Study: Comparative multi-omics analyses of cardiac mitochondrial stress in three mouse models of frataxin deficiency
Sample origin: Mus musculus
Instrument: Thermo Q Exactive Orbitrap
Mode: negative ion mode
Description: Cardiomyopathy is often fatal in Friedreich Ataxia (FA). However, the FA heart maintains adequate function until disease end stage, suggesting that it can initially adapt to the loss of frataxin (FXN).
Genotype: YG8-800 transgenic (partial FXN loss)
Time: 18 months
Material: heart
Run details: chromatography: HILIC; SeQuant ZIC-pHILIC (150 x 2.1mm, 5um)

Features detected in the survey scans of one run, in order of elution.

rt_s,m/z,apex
576,434.108,3.3e4
576,383.046,2.8e4
576,130.957,2.7e4
576,198.975,2.6e4
576,246.041,2.6e4
577,85.029,1.3e5
577,387.026,4.7e4
577,178.973,2.8e4
577,273.023,2.4e4
577,248.057,2.1e4
579,131.023,2.7e4
580,134.895,1.3e5
580,179.045,5.2e4
580,204.088,3.8e4
580,455.097,3.6e4
580,236.077,2.3e4
580,177.047,2.2e4
581,109.029,4.1e4
581,275.054,4.0e4
581,104.035,3.8e4
581,253.093,3.3e4
581,321.080,2.2e4
582,149.045,2.0e5
582,376.071,3.6e4
582,316.050,2.7e4
582,125.044,2.4e4
584,140.986,1.7e5
584,294.068,1.3e5
584,234.047,5.3e4
584,205.072,3.6e4
584,390.981,2.6e4
584,270.024,2.3e4
585,217.108,1.2e5
585,806.131,9.2e4
585,187.061,4.3e4
585,354.077,4.2e4
585,372.971,2.5e4
585,253.217,2.5e4
585,447.119,2.4e4
585,423.153,2.4e4
